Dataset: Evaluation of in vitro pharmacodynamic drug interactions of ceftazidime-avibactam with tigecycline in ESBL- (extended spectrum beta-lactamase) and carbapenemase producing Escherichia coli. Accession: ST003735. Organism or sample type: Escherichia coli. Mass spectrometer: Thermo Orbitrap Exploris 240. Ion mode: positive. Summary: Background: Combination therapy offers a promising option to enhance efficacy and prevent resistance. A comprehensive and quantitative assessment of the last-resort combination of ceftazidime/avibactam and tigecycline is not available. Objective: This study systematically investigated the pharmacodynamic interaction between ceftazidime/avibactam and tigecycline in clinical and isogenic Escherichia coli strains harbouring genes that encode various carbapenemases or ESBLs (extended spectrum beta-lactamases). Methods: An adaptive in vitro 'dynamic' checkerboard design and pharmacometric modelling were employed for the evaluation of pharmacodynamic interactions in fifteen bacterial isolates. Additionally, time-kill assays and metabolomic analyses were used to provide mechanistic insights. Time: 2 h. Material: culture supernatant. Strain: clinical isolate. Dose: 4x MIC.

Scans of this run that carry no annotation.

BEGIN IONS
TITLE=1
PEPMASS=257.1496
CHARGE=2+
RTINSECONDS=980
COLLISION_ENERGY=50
98.0963 100
98.0600 49
84.0807 25
228.4159 23
70.0651 21
126.0549 11
223.1446 8
139.0878 6
65.8311 4
258.8051 4
END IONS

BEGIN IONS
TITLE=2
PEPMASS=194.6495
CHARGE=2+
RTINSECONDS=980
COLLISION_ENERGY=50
84.0806 100
228.4120 42
86.0964 19
70.0651 14
148.1125 14
93.6975 12
75.9166 12
50.2085 12
202.9227 11
51.6372 10
155.8822 10
109.9183 10
END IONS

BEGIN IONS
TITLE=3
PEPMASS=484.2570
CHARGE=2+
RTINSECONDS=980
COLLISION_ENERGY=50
228.4014 100
228.4340 88
187.1072 35
484.2575 31
116.7382 24
109.6821 23
END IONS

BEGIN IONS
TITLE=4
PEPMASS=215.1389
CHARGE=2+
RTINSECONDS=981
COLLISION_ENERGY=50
70.0650 100
215.1389 6
END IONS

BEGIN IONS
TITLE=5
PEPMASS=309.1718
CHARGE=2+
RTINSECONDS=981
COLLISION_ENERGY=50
84.0807 100
129.1025 56
228.4302 24
70.0651 23
432.2192 14
95.1435 12
272.6634 10
115.9743 9
END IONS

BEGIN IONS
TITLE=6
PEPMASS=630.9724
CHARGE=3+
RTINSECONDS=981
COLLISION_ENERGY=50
228.4184 100
667.3333 34
759.9072 29
592.9512 22
416.5337 22
1351.8792 21
199.5212 19
END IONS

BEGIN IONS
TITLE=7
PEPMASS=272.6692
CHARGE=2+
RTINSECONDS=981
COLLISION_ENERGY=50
70.0649 100
228.4297 32
84.0809 29
72.0809 25
60.0555 22
228.3990 20
100.7014 11
223.8956 10
109.5547 10
64.7199 9
327.9203 9
59.7762 9
97.9941 8
59.9815 8
END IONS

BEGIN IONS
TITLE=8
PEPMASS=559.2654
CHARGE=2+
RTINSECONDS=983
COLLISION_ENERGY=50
228.4303 100
228.3989 46
193.9437 18
210.2388 17
END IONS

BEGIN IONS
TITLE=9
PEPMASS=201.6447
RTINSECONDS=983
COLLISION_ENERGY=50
84.0808 100
72.0808 76
70.0652 63
86.8455 27
46.4404 25
END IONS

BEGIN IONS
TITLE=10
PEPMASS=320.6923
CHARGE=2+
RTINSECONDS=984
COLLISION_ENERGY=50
84.0808 100
228.4111 90
110.0713 88
129.1021 23
411.5344 20
192.8363 19
571.3137 19
269.6615 17
554.0805 17
88.5069 17
246.3772 15
307.0226 15
149.6792 15
END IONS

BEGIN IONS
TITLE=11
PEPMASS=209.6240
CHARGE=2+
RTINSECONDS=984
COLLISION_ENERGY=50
84.0809 100
70.0651 97
228.4225 66
181.0979 35
84.0444 32
119.0508 16
129.0076 16
82.9406 15
93.9568 15
125.0721 15
53.9951 15
END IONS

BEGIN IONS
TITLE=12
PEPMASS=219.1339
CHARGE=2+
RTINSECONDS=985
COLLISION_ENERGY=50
86.0964 100
60.0444 97
74.0599 95
228.4268 69
72.0808 49
56.0495 25
132.1021 23
118.0859 19
84.0809 13
173.1280 12
179.0727 11
313.2250 11
55.8319 10
156.7189 9
END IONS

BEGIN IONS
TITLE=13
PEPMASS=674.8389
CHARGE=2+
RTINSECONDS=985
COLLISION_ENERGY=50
228.4246 100
674.8411 27
1269.1564 21
389.8736 17
415.0589 17
487.9943 17
642.1010 17
438.5235 16
696.6743 16
708.6984 16
197.6291 15
END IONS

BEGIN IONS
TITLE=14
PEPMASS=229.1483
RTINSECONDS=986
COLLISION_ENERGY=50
70.0650 100
84.0808 5
END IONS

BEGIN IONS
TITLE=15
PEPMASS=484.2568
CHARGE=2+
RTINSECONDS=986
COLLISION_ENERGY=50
228.4309 100
228.3990 60
484.2612 46
413.4584 37
182.6921 31
560.3637 30
215.6854 28
112.2181 28
305.7858 27
115.1922 26
288.8835 26
END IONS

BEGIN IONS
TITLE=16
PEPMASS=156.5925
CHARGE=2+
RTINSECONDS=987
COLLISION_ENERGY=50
110.0712 100
70.0651 31
228.4242 25
83.0604 19
93.0446 12
60.0555 11
82.0527 9
175.1193 8
116.0706 6
95.0608 5
111.0747 4
END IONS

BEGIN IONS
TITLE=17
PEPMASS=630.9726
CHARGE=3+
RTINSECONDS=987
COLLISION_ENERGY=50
228.4174 100
667.3258 25
326.5728 24
1301.6697 22
777.2998 22
475.9345 21
385.2701 19
1827.9009 19
END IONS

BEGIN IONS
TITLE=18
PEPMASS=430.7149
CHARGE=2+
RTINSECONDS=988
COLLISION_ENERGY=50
228.4094 100
129.1022 30
130.0862 22
236.5561 17
611.4647 17
142.4211 16
194.5071 16
282.7809 15
END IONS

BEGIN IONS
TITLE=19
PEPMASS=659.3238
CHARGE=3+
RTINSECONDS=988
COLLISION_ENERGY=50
228.4188 100
911.4480 38
228.3595 29
911.9559 25
1502.7129 22
682.3708 19
END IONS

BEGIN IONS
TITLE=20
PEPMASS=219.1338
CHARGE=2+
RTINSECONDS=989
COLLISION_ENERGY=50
74.0599 100
60.0443 88
86.0963 86
72.0809 40
84.0808 35
228.4303 29
132.1022 26
173.1288 25
56.0493 22
118.0864 17
72.6163 13
141.1167 13
59.9617 12
121.8637 11
END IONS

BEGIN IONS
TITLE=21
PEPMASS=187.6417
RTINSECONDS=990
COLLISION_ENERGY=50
84.0806 100
70.0653 36
72.0809 22
130.0866 10
END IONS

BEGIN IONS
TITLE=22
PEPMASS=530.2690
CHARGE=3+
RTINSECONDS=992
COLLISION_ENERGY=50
228.4333 100
228.4012 95
636.8282 27
1238.1169 24
364.0088 22
173.6341 20
END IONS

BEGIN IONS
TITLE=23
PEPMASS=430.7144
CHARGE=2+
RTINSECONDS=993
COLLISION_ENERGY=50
228.4042 100
228.4368 53
129.1021 10
842.2635 8
514.2942 8
130.0862 8
805.6843 7
276.8878 7
END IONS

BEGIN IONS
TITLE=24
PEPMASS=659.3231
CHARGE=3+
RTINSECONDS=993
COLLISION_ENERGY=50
228.4281 100
911.4485 43
895.6417 29
469.8341 29
495.0819 27
END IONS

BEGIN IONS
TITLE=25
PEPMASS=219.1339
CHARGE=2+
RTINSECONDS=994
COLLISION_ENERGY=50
74.0599 100
86.0964 72
228.4030 69
60.0442 65
228.4360 43
72.0809 30
84.0807 22
56.0496 21
132.1023 16
173.1291 13
128.0184 10
51.1336 9
58.0649 9
86.9867 9
108.6130 9
END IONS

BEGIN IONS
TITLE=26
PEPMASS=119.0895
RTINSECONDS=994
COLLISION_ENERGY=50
73.0839 100
103.0542 24
91.0547 18
56.0576 17
END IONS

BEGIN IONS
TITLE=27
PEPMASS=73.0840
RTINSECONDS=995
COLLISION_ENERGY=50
73.0839 100
56.0575 75
END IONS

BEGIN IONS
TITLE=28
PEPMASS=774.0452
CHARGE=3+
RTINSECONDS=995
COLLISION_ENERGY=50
228.4335 100
228.4012 99
753.0449 47
752.7240 41
1856.3932 28
312.3597 26
984.7590 23
220.9274 23
242.9019 22
660.2880 22
END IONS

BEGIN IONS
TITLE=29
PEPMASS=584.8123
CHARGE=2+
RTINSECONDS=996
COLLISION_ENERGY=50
228.4256 100
228.3754 33
337.1732 22
690.9625 21
155.6541 21
228.2735 21
171.4488 20
129.1026 20
142.0635 20
247.5569 19
129.4182 19
END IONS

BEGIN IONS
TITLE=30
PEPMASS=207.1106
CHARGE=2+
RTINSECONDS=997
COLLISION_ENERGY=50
110.0712 100
228.4216 66
84.0443 46
84.0807 43
130.0500 23
102.0549 19
75.8603 11
363.5338 11
359.3126 10
139.0274 9
375.3380 9
END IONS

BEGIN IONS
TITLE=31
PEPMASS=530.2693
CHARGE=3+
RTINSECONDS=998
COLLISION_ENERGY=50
930.2294 100
228.4282 93
854.8443 81
END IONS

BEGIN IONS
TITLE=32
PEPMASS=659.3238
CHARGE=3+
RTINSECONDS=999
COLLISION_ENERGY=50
228.4182 100
1521.7762 50
540.4078 36
238.4944 33
352.1064 33
199.4697 33
203.5940 30
END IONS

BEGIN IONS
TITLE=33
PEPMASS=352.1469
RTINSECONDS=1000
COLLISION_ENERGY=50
280.1648 100
171.0984 83
56.0502 52
101.9670 48
END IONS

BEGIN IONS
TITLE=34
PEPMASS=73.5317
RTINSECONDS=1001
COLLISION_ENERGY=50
56.0494 100
57.0335 47
56.0573 31
62.1244 7
42.0536 6
67.2759 6
46.0650 6
41.4673 5
END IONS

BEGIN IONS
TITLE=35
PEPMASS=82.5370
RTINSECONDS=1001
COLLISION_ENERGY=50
42.0337 100
44.6292 67
62.0938 58
47.9705 57
END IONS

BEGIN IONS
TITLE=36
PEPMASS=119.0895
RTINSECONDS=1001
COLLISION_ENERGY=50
73.0837 100
72.0810 23
56.0576 22
96.9452 17
END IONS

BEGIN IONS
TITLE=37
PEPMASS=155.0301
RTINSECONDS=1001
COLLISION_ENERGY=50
86.0966 100
86.0087 78
84.0807 51
132.0144 45
114.0035 44
67.9981 35
155.0306 26
96.0064 26
END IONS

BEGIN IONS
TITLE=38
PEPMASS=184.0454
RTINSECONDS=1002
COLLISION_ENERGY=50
70.0649 100
184.0457 33
162.1797 15
97.0586 15
END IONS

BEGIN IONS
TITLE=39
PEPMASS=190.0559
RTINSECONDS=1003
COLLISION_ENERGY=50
97.0135 100
190.0562 79
143.0192 49
162.0606 49
157.9249 38
END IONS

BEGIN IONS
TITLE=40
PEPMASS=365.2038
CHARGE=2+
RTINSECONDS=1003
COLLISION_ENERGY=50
228.4252 100
84.0807 21
228.3947 16
283.0178 7
210.9378 7
159.4633 7
127.0863 6
END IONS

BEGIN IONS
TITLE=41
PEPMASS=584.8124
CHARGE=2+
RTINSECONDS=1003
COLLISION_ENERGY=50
584.8109 100
129.1025 65
334.2404 64
187.1076 62
297.1365 51
140.1402 51
END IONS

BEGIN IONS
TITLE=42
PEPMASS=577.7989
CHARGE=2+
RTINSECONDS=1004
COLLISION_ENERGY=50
228.4172 100
224.6406 16
554.2072 15
500.3074 15
163.8695 15
296.8530 14
END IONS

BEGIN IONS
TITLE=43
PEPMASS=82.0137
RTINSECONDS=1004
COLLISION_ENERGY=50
49.0988 100
63.3116 95
55.0541 94
40.6218 91
53.8942 90
49.4248 84
END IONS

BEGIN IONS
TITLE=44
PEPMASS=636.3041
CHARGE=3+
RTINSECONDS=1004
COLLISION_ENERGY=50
228.4174 100
776.5475 23
568.1570 20
375.6594 20
END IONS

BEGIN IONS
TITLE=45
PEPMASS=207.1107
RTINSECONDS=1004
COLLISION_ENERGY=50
110.0712 100
84.0805 46
90.9868 32
55.9317 30
75.0410 29
155.0399 28
59.0699 26
END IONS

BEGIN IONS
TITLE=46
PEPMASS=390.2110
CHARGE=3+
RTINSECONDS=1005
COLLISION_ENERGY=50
228.4063 100
228.4368 29
431.7522 21
125.4751 21
545.1909 18
191.9598 18
132.0821 17
137.1812 17
END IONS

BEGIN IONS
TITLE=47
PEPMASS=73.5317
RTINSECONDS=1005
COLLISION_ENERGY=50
56.0495 100
57.0334 56
56.0575 39
46.0652 9
61.9963 7
47.8725 7
53.9418 7
63.3234 6
END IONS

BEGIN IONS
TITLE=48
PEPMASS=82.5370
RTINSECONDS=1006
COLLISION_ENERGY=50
42.0338 100
70.0795 42
74.0185 42
57.1583 42
END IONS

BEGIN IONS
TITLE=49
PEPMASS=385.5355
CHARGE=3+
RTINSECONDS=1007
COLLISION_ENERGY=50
228.4176 100
127.0872 24
569.5002 18
267.5111 17
180.4468 16
END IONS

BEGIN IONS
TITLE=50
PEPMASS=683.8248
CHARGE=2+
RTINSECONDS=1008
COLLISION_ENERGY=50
228.4180 100
228.4639 27
573.2924 22
517.7462 18
162.0590 16
759.1124 15
END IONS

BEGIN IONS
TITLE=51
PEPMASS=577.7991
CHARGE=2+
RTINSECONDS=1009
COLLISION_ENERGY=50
228.4176 100
127.0872 32
129.1023 26
279.3327 25
827.9083 20
152.8691 19
END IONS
